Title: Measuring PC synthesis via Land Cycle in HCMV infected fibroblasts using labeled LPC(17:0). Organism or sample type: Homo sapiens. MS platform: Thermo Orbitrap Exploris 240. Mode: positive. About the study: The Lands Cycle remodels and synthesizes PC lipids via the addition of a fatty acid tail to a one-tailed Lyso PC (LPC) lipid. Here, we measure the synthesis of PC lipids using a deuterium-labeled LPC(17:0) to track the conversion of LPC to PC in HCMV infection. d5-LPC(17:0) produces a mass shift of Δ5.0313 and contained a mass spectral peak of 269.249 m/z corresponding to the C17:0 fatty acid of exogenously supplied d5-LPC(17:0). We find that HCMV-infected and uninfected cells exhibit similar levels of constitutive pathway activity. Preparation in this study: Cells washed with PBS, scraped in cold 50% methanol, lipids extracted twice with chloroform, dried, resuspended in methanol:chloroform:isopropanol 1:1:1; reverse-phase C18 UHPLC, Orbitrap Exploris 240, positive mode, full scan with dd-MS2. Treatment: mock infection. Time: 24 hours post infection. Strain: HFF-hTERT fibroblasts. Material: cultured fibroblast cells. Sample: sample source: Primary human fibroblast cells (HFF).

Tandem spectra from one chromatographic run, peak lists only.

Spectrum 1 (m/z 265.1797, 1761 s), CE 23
# Ion m/z,RA %
265.1800,100
94.9964,29
206.8759,29
53.0572,25
72.9230,23
105.9210,23
223.0702,22

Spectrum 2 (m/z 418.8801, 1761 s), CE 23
# Ion m/z,RA %
124.1390,100
88.9324,91
124.0305,87
289.7598,78
215.9889,77
65.9059,70

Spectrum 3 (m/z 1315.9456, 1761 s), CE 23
# Ion m/z,RA %
420.3393,100
1184.0627,91
388.2927,91
456.1416,82
314.0443,76
732.0530,75

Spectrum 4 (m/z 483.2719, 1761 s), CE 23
# Ion m/z,RA %
483.2715,100
394.8649,19
401.1884,18
68.9130,18
73.0354,17

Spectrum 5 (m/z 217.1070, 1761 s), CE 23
# Ion m/z,RA %
217.1066,100
155.0700,25
137.0598,23
129.8492,23

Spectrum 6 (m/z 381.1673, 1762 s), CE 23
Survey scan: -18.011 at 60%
# Ion m/z,RA %
381.1678,100
242.9444,9
110.5940,8
80.6324,8
56.1619,7
65.0287,7
63.4936,7
193.5077,7
76.7076,7
101.8407,7
115.2253,6
67.6375,6

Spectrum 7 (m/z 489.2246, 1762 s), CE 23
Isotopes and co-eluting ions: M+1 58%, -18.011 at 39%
# Ion m/z,RA %
489.2245,100
145.8478,9
64.9776,8
452.9860,8
86.9028,7

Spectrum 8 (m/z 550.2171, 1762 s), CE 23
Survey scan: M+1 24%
# Ion m/z,RA %
462.2870,100
114.9466,92
86.1020,86
129.0370,84
122.8917,82
115.9687,82
117.9728,77
287.7213,75

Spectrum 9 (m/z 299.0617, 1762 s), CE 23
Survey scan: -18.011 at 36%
# Ion m/z,RA %
299.0623,100
199.0486,56
53.9702,56
224.8723,51
86.0047,47
119.1500,47
108.0946,46

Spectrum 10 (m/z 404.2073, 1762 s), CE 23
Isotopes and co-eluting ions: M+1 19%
# Ion m/z,RA %
283.9524,100
89.0608,79
169.2097,73
58.0819,67
130.1147,64
74.1057,62

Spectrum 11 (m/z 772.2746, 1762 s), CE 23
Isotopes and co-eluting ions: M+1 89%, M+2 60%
# Ion m/z,RA %
80.9480,100
301.2928,69
240.2396,58
240.0829,56
408.8466,56
293.1989,55
136.8215,53

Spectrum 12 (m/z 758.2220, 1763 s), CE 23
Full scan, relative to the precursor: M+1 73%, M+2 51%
# Ion m/z,RA %
299.0617,100
503.1079,72
429.0889,68
355.0706,40
415.0359,38
359.0278,33
281.0508,29
221.0848,18
225.0430,14
239.0950,14
167.0557,8
295.1038,7
341.0184,7
80.9480,6
758.2144,6
169.0216,6
149.0454,6
82.9452,6

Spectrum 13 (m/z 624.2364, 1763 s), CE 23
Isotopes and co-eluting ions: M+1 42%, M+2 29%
# Ion m/z,RA %
202.0657,100
296.9296,86
242.0084,77
593.6102,77
494.2708,75
277.8180,74
295.1035,74
239.9068,71
87.0540,70
220.1489,69
141.8311,63
97.0289,60

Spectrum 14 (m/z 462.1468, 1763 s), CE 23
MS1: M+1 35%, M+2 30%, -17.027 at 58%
# Ion m/z,RA %
110.0364,100
142.6496,98
76.7092,96
68.1721,94
113.4718,88
241.5707,86

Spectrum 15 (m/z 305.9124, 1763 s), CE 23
# Ion m/z,RA %
51.7780,100
146.6724,92
61.7185,87
63.8516,86
61.6493,85
74.6141,83
68.0933,77
86.8426,77
83.1188,73

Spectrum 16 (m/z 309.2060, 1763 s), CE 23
# Ion m/z,RA %
104.0174,100
238.0857,99
159.8593,95
79.8759,93
82.9975,92

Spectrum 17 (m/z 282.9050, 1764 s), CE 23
# Ion m/z,RA %
80.0853,100
227.8445,95

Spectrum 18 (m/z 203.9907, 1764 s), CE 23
# Ion m/z,RA %
203.9904,100
88.9783,13
97.0927,13
108.0144,12

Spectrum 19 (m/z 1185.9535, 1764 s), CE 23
# Ion m/z,RA %
239.0033,100
138.8694,92
817.4425,89
138.8763,88

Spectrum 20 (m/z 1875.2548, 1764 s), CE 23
# Ion m/z,RA %
1461.5466,100
543.1114,99
159.3014,98
1358.3198,95
1211.8951,90
1582.3077,90
824.7400,88
984.4908,87
972.9336,86
437.1599,86
195.7224,80
1010.4988,75

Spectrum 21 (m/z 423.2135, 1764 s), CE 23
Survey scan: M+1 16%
# Ion m/z,RA %
423.2133,100
239.0679,12
122.0971,10
388.3392,9

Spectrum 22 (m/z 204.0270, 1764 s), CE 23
# Ion m/z,RA %
204.0269,100
186.2202,18
83.8646,16

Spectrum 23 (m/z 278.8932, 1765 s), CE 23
# Ion m/z,RA %
90.7650,100
80.3273,96
60.6853,93
66.2756,89
52.9095,87
112.4581,83
56.6796,79

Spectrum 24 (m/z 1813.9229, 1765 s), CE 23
# Ion m/z,RA %
643.2831,100
1067.7870,97
1760.4470,94
1764.8093,90
835.4800,88
253.0907,86
1600.9824,86
876.1263,82
745.9839,77
322.0910,76
923.3182,76
187.5155,73
214.8765,70

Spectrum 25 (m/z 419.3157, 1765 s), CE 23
# Ion m/z,RA %
382.1924,100
154.9656,96
242.2188,95
70.0076,90
55.9123,80

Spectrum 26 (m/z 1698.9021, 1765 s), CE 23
# Ion m/z,RA %
153.2758,100
613.7879,99
1172.6396,98
369.1783,79
502.4235,74
152.0292,68
249.7882,65

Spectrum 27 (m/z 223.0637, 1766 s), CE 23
# Ion m/z,RA %
223.0637,100
203.0854,61
114.1116,14
83.9392,13
64.0880,13
220.8159,13
160.0184,12

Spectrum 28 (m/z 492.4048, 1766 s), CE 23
# Ion m/z,RA %
474.6778,100
65.7384,91
104.2277,90
360.4636,85
117.8969,82
197.4316,78
173.7740,78
137.2730,77
217.4040,75
141.5759,75
53.4675,73

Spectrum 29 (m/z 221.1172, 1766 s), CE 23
# Ion m/z,RA %
221.1173,100
90.9767,31
80.7356,7
50.4335,7
51.8396,7
69.5981,7
75.7094,6
73.7514,6
159.0545,6
61.2773,6
135.6559,6

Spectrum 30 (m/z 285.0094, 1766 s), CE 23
# Ion m/z,RA %
180.3222,100
121.4851,95
64.3505,94
64.9103,92
103.6405,89
86.7570,87
90.7227,85
62.2294,82
82.4068,80
68.1645,80

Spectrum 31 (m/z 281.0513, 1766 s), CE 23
# Ion m/z,RA %
88.9781,100
281.0515,95
199.8158,88
81.0346,87
63.0554,77

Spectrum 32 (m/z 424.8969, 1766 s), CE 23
# Ion m/z,RA %
65.0880,100
194.1003,93

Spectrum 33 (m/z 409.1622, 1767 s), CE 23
# Ion m/z,RA %
409.1609,100
95.0858,20
94.8960,20
236.2793,19
273.3355,19

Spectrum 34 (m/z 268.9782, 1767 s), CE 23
# Ion m/z,RA %
143.9883,100
62.8960,93
76.9193,87
268.9776,85

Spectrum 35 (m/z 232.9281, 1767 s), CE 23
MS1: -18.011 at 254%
# Ion m/z,RA %
195.1403,100
199.9083,92
67.0315,92

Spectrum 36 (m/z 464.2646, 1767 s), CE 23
# Ion m/z,RA %
114.2107,100
52.6868,95
75.2948,95
449.6249,93
163.3530,93
200.8176,91
195.2592,88
294.1810,88
241.5819,83
341.7272,81

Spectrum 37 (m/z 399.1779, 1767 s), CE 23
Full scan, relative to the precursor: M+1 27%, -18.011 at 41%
# Ion m/z,RA %
399.1778,100
202.0655,4
85.1039,3
55.9306,3
145.8533,2
297.7241,2

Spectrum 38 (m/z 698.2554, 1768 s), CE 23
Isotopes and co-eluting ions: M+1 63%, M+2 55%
# Ion m/z,RA %
369.1224,100
221.0848,88
295.1028,88
88.9782,69
239.0953,65
558.2633,57
165.1344,55
216.1073,53
159.0737,51
256.1427,48

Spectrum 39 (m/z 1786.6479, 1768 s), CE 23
# Ion m/z,RA %
887.3440,100
155.2856,90
208.1460,89
336.7570,83
1231.9609,82
271.1321,80
1193.2599,76
1409.2726,75
191.2504,68
150.4038,67

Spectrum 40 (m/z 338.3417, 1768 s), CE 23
# Ion m/z,RA %
338.3417,100
82.0154,40
153.1626,38
71.0923,35
155.9472,34
171.0906,30

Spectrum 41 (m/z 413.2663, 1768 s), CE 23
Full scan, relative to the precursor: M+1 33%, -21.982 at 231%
# Ion m/z,RA %
413.2664,100
156.8236,17
126.1384,16
229.7796,16
398.0901,16
346.1150,16
53.0765,15
258.7487,14

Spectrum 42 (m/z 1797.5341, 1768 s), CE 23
# Ion m/z,RA %
1048.3058,100
306.0865,88
249.2632,87
1390.9565,87
152.6112,81
330.4188,81
669.0380,72
293.7085,71
284.2318,70
288.7734,68
295.1220,66

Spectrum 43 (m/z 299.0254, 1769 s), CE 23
# Ion m/z,RA %
150.8360,100
127.1246,87
131.9825,86

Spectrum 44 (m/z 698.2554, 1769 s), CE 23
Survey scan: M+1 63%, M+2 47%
# Ion m/z,RA %
80.9477,100
86.9238,90
482.7844,86
243.7679,85

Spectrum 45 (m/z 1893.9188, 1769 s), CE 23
# Ion m/z,RA %
1587.4646,100
675.7850,91
1049.0552,89
854.4543,81
208.6514,81
289.8904,79
180.4327,78
596.1642,74
203.9575,73
165.1056,70
334.2956,69
202.9627,66

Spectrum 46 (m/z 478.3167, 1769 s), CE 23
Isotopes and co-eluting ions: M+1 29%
# Ion m/z,RA %
59.9924,100
323.1767,86
222.9968,85
338.3582,85

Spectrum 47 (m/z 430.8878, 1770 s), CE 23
# Ion m/z,RA %
361.0277,100
360.0278,55
362.7485,43
415.0287,42
403.7704,38
421.2245,38
393.1469,38
267.9003,35
70.9690,33
53.9051,32
51.9114,30

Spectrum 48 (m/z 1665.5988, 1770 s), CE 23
# Ion m/z,RA %
640.2478,100
1179.3186,99
503.3399,96
207.0684,95
265.2168,89
327.2937,78
207.4019,78
989.2057,72

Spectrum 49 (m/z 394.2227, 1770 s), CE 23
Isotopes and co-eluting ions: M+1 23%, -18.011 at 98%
# Ion m/z,RA %
142.0939,100
362.2868,97
318.9567,89
126.9282,88
92.9730,84
376.3183,83

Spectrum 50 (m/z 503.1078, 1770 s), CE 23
# Ion m/z,RA %
299.0617,100
415.0369,100
281.0507,35
117.1202,24
96.9153,22
260.0883,21

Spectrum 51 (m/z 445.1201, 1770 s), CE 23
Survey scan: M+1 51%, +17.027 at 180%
# Ion m/z,RA %
359.0284,100
348.3115,55
381.9544,53
235.0453,48

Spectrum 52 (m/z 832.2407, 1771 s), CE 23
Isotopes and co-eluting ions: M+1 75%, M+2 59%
# Ion m/z,RA %
355.0698,100
299.0620,24
239.0955,14
221.0845,14
281.0512,12
429.0890,12
415.0361,11
211.0040,8
450.2788,7
316.3564,7
138.8471,7
142.9550,7
186.9815,6

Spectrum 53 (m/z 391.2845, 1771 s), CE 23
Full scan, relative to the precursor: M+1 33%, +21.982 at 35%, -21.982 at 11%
# Ion m/z,RA %
113.9271,100
108.9173,91
202.8168,85
102.9466,84
93.9216,78

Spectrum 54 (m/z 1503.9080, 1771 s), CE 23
# Ion m/z,RA %
688.1356,100
1093.1774,95
382.5651,92
306.8056,88
649.5682,88
535.7295,87

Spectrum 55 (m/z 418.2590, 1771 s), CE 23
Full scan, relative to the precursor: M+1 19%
# Ion m/z,RA %
76.9381,100
262.1252,95
154.8917,81
179.0915,76

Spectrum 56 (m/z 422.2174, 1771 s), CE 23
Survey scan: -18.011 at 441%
# Ion m/z,RA %
137.0919,100
81.8682,88
159.9245,83
150.9101,83
134.0146,83

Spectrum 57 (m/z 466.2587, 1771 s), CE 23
# Ion m/z,RA %
227.2018,100
133.1593,94
107.8452,91
380.3904,87
284.1093,84
101.9118,83
54.9416,83
223.8071,83
101.0904,79
97.0819,77

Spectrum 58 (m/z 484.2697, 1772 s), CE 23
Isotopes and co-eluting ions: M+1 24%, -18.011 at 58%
# Ion m/z,RA %
484.2760,100
330.7933,76
173.1285,74
348.4089,72
97.9235,71
427.9803,64
402.1546,63
443.8709,62
118.0808,61

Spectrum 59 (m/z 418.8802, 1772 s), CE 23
# Ion m/z,RA %
202.0656,100
305.9876,66
291.0298,64
65.0484,61
275.0232,58

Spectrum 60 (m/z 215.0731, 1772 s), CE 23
# Ion m/z,RA %
215.0727,100
186.9230,93
204.9331,69
158.9276,31
132.0928,28
57.9920,28
91.9584,26
101.1275,25
176.9383,25
103.1053,23
87.0071,23
